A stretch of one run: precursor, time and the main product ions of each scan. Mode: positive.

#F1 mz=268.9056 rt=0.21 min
mzs = { 164.924, 148.952, 170.938, 180.905, 166.915, 154.963, 188.949, 172.973, 166.957, 204.922 };
intensities = { 100.0, 25.6, 10.1, 4.1, 4.0, 3.0, 3.0, 2.9, 2.0, 1.8 };

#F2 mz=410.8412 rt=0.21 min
mzs = { 196.876, 180.901, 320.806, 112.895, 164.927, 212.850, 338.814, 272.887, 114.893, 198.873 };
intensities = { 100.0, 77.0, 24.0, 21.0, 19.5, 16.7, 9.2, 8.9, 8.5, 7.0 };

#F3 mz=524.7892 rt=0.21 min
mzs = { 196.876, 112.895, 180.902, 212.847, 322.844, 338.813, 260.845, 306.863, 114.892, 320.805 };
intensities = { 100.0, 51.2, 51.2, 33.9, 33.6, 26.0, 25.0, 23.4, 22.4, 19.3 };

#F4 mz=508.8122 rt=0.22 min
mzs = { 196.874, 180.902, 112.896, 338.810, 322.841, 212.847, 222.881, 244.868, 320.807, 284.890 };
intensities = { 100.0, 78.2, 42.5, 37.0, 33.4, 27.7, 27.7, 27.1, 26.5, 24.1 };

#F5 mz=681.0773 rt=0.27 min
mzs = { 119.104, 60.058, 155.081, 213.039, 217.079, 265.058, 178.088, 324.043, 193.033, 231.010 };
intensities = { 100.0, 78.5, 53.3, 13.8, 13.2, 11.2, 10.4, 8.9, 8.3, 7.7 };

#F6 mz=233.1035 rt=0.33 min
mzs = { 233.107, 118.040, 201.080, 165.103, 122.060, 124.078, 84.055, 160.051, 167.116, 130.042 };
intensities = { 100.0, 15.5, 15.2, 13.4, 10.2, 8.7, 5.9, 5.3, 5.3, 5.1 };

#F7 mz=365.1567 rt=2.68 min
mzs = { 363.162, 305.158, 306.163, 337.200 };
intensities = { 100.0, 34.8, 5.2, 1.1 };

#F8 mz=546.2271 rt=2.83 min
mzs = { 437.237, 546.227, 307.084, 369.118, 325.093, 351.109, 413.147, 438.239, 393.210, 349.186 };
intensities = { 100.0, 72.6, 58.7, 37.2, 23.0, 21.8, 20.9, 19.2, 19.1, 17.6 };

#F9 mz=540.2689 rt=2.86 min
mzs = { 153.024, 89.060, 108.997, 456.284, 133.087, 197.050, 177.114, 241.069, 126.079, 498.299 };
intensities = { 100.0, 57.5, 52.9, 35.1, 31.4, 29.7, 26.2, 21.7, 19.8, 14.8 };

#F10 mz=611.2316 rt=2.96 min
mzs = { 611.231, 591.252, 592.246, 481.263 };
intensities = { 100.0, 12.4, 3.1, 1.4 };

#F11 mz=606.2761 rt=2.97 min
mzs = { 589.252, 590.252, 591.250, 481.265, 413.149, 482.266, 351.108, 457.173, 419.228, 307.083 };
intensities = { 100.0, 19.9, 12.6, 10.1, 5.4, 3.8, 3.4, 3.2, 3.1, 3.0 };

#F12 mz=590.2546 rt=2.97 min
mzs = { 481.263, 590.249, 307.086, 349.182, 437.221, 82.945, 369.117, 375.204, 263.041, 393.209 };
intensities = { 100.0, 74.2, 54.7, 30.9, 24.4, 23.2, 23.2, 22.6, 21.9, 20.7 };

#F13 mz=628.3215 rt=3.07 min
mzs = { 153.022, 133.086, 89.061, 241.074, 108.996, 177.113, 197.048, 611.292, 351.110, 285.098 };
intensities = { 100.0, 76.1, 45.3, 35.5, 34.1, 31.9, 31.8, 16.7, 10.0, 9.2 };

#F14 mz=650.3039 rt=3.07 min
mzs = { 633.277, 634.282, 635.275, 525.293, 369.119, 307.083, 613.298, 351.113, 545.228, 393.208 };
intensities = { 100.0, 21.1, 13.0, 6.3, 5.1, 2.4, 2.4, 2.2, 2.1, 2.1 };

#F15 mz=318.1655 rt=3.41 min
mzs = { 315.658, 133.086, 89.062, 189.045, 233.069, 316.159, 251.080, 207.055, 161.066, 163.028 };
intensities = { 100.0, 93.9, 82.8, 68.0, 59.8, 55.9, 50.7, 50.1, 36.9, 34.4 };

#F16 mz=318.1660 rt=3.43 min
mzs = { 89.061, 133.085, 84.962, 233.067, 145.017, 176.938, 109.063, 207.053, 212.947, 183.071 };
intensities = { 100.0, 95.8, 92.9, 88.7, 81.5, 70.2, 69.5, 63.1, 56.7, 54.6 };

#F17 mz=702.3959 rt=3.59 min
mzs = { 644.015, 702.397, 645.015 };
intensities = { 100.0, 98.7, 15.6 };

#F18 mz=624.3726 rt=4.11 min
mzs = { 622.028, 133.086, 89.060, 177.112, 540.005, 221.139, 144.077, 124.081, 166.090, 102.068 };
intensities = { 100.0, 54.3, 28.3, 27.7, 11.3, 8.9, 8.2, 6.9, 6.9, 6.6 };

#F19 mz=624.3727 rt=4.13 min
mzs = { 622.029, 133.086, 540.007, 89.060, 177.113, 477.990, 558.018, 124.081, 475.994, 102.068 };
intensities = { 100.0, 13.9, 11.8, 8.5, 6.5, 3.8, 3.3, 2.7, 2.6, 2.6 };

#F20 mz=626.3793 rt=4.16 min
mzs = { 623.031, 624.034, 133.087, 541.008, 89.060, 542.013, 177.112, 622.022, 559.012, 477.993 };
intensities = { 100.0, 27.1, 12.2, 6.5, 5.0, 3.6, 3.5, 3.4, 3.2, 2.8 };

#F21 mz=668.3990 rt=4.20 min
mzs = { 133.086, 177.112, 89.060, 124.081, 221.138, 144.078, 155.099, 131.072, 166.092, 146.094 };
intensities = { 100.0, 50.3, 47.5, 16.2, 11.9, 11.7, 11.3, 10.3, 9.5, 8.5 };

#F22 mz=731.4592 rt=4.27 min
mzs = { 133.086, 177.113, 89.060, 221.138, 144.079, 102.067, 134.091, 166.089, 146.094, 131.072 };
intensities = { 100.0, 85.5, 40.1, 20.2, 15.3, 14.7, 13.2, 12.5, 9.6, 8.8 };

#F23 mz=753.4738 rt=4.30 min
mzs = { 133.087, 177.112, 89.061, 188.105, 221.140, 131.070, 155.100, 144.077, 130.157, 199.123 };
intensities = { 100.0, 62.2, 37.7, 25.6, 22.9, 16.7, 13.6, 12.4, 10.0, 8.7 };

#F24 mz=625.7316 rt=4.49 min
mzs = { 623.032, 622.029, 624.036, 540.006, 541.005, 393.972, 477.992, 558.011, 476.000, 415.975 };
intensities = { 100.0, 60.8, 19.1, 12.1, 9.2, 4.8, 4.1, 3.7, 3.0, 2.6 };

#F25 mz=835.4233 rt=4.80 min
mzs = { 695.436, 696.435, 697.437, 792.422, 835.412, 402.840, 728.850, 123.044, 815.439, 818.416 };
intensities = { 100.0, 38.5, 12.9, 8.3, 6.6, 4.4, 4.4, 4.2, 4.1, 3.8 };

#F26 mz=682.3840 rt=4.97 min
mzs = { 682.384, 175.097, 87.046, 259.206, 133.087, 219.122, 187.113, 623.366, 177.111, 131.070 };
intensities = { 100.0, 31.2, 26.7, 20.5, 19.5, 19.1, 16.7, 13.1, 11.5, 11.3 };

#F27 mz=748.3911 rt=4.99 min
mzs = { 651.409, 652.410, 748.392, 653.412, 728.413, 667.404, 729.415, 607.375, 705.984, 689.915 };
intensities = { 100.0, 35.4, 20.6, 9.6, 5.9, 2.6, 2.1, 1.6, 1.4, 1.3 };

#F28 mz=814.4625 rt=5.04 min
mzs = { 814.460, 133.086, 175.096, 219.123, 177.114, 812.461, 259.205, 295.137, 131.069, 87.046 };
intensities = { 100.0, 23.2, 12.4, 12.2, 10.1, 9.2, 7.4, 7.0, 6.5, 6.2 };

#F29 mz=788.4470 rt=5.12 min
mzs = { 690.479, 691.483, 695.437, 175.096, 133.086, 131.070, 87.045, 219.121, 673.452, 177.112 };
intensities = { 100.0, 46.2, 44.6, 31.3, 29.9, 25.6, 18.7, 18.3, 15.5, 10.9 };

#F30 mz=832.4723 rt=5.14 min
mzs = { 734.503, 735.507, 739.460, 133.086, 175.097, 87.045, 131.070, 177.112, 259.207, 717.479 };
intensities = { 100.0, 43.8, 35.7, 32.6, 29.3, 27.1, 16.3, 13.6, 12.1, 12.0 };

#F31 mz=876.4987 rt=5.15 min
mzs = { 778.532, 779.537, 783.490, 133.085, 175.098, 131.071, 87.045, 177.112, 762.508, 780.533 };
intensities = { 100.0, 30.1, 26.8, 20.2, 15.3, 14.8, 13.5, 12.6, 8.7, 8.5 };

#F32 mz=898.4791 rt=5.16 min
mzs = { 783.485, 784.493, 785.493, 779.535, 780.541, 778.527, 762.503, 786.484, 131.070, 175.100 };
intensities = { 100.0, 51.8, 12.0, 9.2, 4.4, 3.0, 2.4, 2.1, 2.0, 2.0 };

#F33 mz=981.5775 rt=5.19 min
mzs = { 866.584, 867.584, 871.539, 868.585, 131.071, 964.549, 177.115, 849.555, 133.086, 87.047 };
intensities = { 100.0, 47.6, 43.6, 22.3, 13.2, 11.1, 9.8, 9.0, 8.6, 7.5 };

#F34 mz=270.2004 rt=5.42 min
mzs = { 270.199, 129.036, 102.037, 184.214, 128.031, 130.043, 228.179, 211.214, 229.173, 70.066 };
intensities = { 100.0, 16.8, 9.8, 5.5, 5.0, 4.6, 4.0, 4.0, 4.0, 3.7 };

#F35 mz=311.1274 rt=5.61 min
mzs = { 142.939, 311.126, 230.141, 265.269, 144.936, 183.120, 160.946, 96.996 };
intensities = { 100.0, 36.2, 12.4, 10.6, 7.4, 6.0, 5.4, 5.3 };

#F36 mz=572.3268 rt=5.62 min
mzs = { 289.145, 120.957, 569.331, 290.147, 570.332, 311.129, 291.142, 307.155, 142.939, 138.969 };
intensities = { 100.0, 58.7, 24.7, 15.6, 14.6, 9.1, 7.0, 5.0, 4.6, 4.3 };

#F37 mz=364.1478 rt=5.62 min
mzs = { 136.922, 172.943, 154.934, 190.953, 341.132, 323.119, 359.140, 228.903, 305.110, 195.957 };
intensities = { 100.0, 51.4, 44.8, 33.3, 22.7, 19.1, 17.7, 12.1, 9.7, 9.3 };

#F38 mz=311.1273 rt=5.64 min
mzs = { 142.939, 311.125, 144.937, 158.927, 140.912 };
intensities = { 100.0, 41.5, 9.6, 7.6, 6.5 };

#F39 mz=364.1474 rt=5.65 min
mzs = { 154.933, 136.923, 190.953, 172.942, 341.133, 323.118, 116.001, 208.964, 213.970, 290.849 };
intensities = { 100.0, 84.3, 41.1, 35.5, 23.2, 21.2, 16.7, 16.0, 13.0, 11.9 };

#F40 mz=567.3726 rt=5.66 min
mzs = { 284.189, 120.957, 285.194, 289.145, 286.187, 154.933, 177.121, 89.060, 136.921, 147.081 };
intensities = { 100.0, 24.3, 16.0, 14.7, 8.8, 6.9, 6.5, 5.4, 4.8, 4.2 };

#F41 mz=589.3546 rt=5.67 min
mzs = { 289.145, 120.957, 341.131, 290.148, 190.954, 311.129, 359.144, 154.934, 323.121, 305.110 };
intensities = { 100.0, 51.7, 16.0, 15.7, 12.0, 11.8, 9.9, 9.4, 9.3, 7.2 };

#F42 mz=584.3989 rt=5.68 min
mzs = { 284.191, 285.194, 289.144, 323.123, 359.145, 341.134, 154.933, 136.923, 172.943, 286.188 };
intensities = { 100.0, 15.8, 13.9, 12.0, 11.5, 11.2, 10.5, 8.2, 7.9, 7.8 };

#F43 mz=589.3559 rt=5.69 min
mzs = { 289.146, 120.957, 311.130, 290.148, 341.133, 323.123, 305.112, 359.143, 136.922, 154.934 };
intensities = { 100.0, 51.8, 15.3, 14.2, 12.5, 8.4, 8.4, 7.9, 7.5, 7.2 };

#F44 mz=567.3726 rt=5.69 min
mzs = { 284.190, 120.957, 289.146, 285.194, 286.191, 359.146, 341.128, 302.220, 425.736, 301.214 };
intensities = { 100.0, 17.3, 16.4, 9.9, 4.9, 3.5, 3.3, 3.2, 3.0, 2.6 };

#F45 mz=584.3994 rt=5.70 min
mzs = { 284.190, 289.145, 285.192, 154.933, 341.130, 323.119, 120.957, 359.144, 136.921, 190.954 };
intensities = { 100.0, 14.3, 13.4, 11.4, 11.2, 9.0, 6.4, 6.0, 5.3, 4.7 };

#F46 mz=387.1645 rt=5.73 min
mzs = { 136.923, 154.933, 172.944, 341.132, 190.954, 323.122, 305.111, 359.144, 208.965, 377.153 };
intensities = { 100.0, 67.8, 55.2, 44.3, 36.3, 21.1, 19.6, 9.5, 6.6, 4.9 };

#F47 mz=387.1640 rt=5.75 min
mzs = { 136.922, 154.933, 172.944, 190.954, 341.133, 323.120, 305.111, 359.145, 208.964, 377.153 };
intensities = { 100.0, 77.9, 52.4, 38.3, 34.3, 16.1, 14.7, 10.7, 6.7, 4.4 };

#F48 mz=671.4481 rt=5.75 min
mzs = { 259.207, 341.132, 133.087, 190.954, 177.114, 323.122, 147.081, 89.060, 305.112, 359.147 };
intensities = { 100.0, 56.0, 47.9, 42.4, 35.9, 32.9, 28.0, 26.7, 24.5, 24.4 };

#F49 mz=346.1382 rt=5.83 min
mzs = { 136.923, 154.933, 172.944, 190.956, 323.121, 341.132, 261.177, 225.154, 305.114, 156.932 };
intensities = { 100.0, 67.6, 49.7, 32.6, 12.2, 10.1, 5.6, 5.4, 5.2, 4.3 };

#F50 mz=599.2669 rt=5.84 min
mzs = { 311.130, 142.940, 312.130, 313.124, 599.272, 329.141, 144.938, 314.130, 330.151, 133.086 };
intensities = { 100.0, 22.7, 17.7, 17.3, 6.4, 6.4, 2.4, 2.3, 1.8, 1.5 };

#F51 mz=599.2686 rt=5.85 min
mzs = { 311.128, 312.133, 142.940, 313.127, 329.139, 144.937, 599.268, 331.135, 431.077, 181.969 };
intensities = { 100.0, 19.9, 17.3, 16.6, 9.1, 3.5, 3.4, 1.4, 1.4, 1.2 };

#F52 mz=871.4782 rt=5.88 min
mzs = { 289.147, 284.192, 311.129, 593.250, 341.134, 323.124, 120.958, 290.150, 588.296, 611.264 };
intensities = { 100.0, 24.0, 18.8, 18.3, 16.9, 12.9, 12.8, 12.8, 12.6, 12.2 };

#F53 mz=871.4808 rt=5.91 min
mzs = { 289.147, 311.128, 284.192, 341.134, 588.295, 593.254, 359.142, 323.123, 290.152, 190.953 };
intensities = { 100.0, 27.3, 20.8, 17.7, 16.7, 16.1, 13.1, 11.7, 11.2, 10.8 };

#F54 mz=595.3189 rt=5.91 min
mzs = { 311.129, 142.940, 312.134, 329.140, 313.129, 292.896, 544.328, 425.065, 443.074, 256.873 };
intensities = { 100.0, 18.6, 10.6, 5.7, 4.6, 2.6, 1.5, 1.3, 1.2, 1.1 };

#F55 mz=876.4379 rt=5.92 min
mzs = { 311.129, 289.146, 593.249, 611.263, 312.133, 443.071, 599.271, 290.149, 313.126, 329.139 };
intensities = { 100.0, 20.9, 18.5, 16.5, 14.3, 7.2, 6.6, 5.8, 5.5, 5.2 };

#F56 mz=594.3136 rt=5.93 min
mzs = { 311.130, 142.941, 312.134, 329.138, 313.128, 544.325, 289.146, 292.894, 291.149, 274.883 };
intensities = { 100.0, 15.3, 11.9, 5.0, 4.7, 3.6, 2.4, 2.1, 1.8, 1.5 };

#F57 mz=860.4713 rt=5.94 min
mzs = { 311.130, 293.224, 312.131, 575.345, 289.146, 329.142, 599.267, 294.227, 593.359, 313.131 };
intensities = { 100.0, 32.9, 15.1, 10.6, 8.7, 6.2, 5.5, 5.0, 4.2, 3.7 };

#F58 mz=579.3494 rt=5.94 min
mzs = { 311.129, 293.223, 142.940, 312.133, 133.089, 327.199, 426.170, 329.138, 576.355, 177.113 };
intensities = { 100.0, 44.9, 20.4, 10.5, 5.3, 4.5, 4.4, 4.2, 4.0, 4.0 };

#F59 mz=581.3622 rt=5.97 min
mzs = { 311.130, 293.223, 142.940, 294.226, 312.134, 284.191, 313.133, 333.220, 133.090, 329.141 };
intensities = { 100.0, 62.9, 21.5, 13.0, 9.5, 8.3, 7.3, 4.7, 4.2, 4.0 };

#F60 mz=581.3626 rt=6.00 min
mzs = { 311.129, 293.222, 142.940, 312.132, 313.125, 284.186, 133.088, 333.216, 294.223, 89.063 };
intensities = { 100.0, 65.7, 18.3, 13.3, 9.7, 9.1, 8.1, 7.3, 6.8, 5.9 };

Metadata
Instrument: maXis
Run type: blank
Method: C18 RP-UHPLC, Bruker maXis Impact
Title: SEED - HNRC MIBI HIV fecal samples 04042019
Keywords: CMI, SEED, HIV, fecal, Human
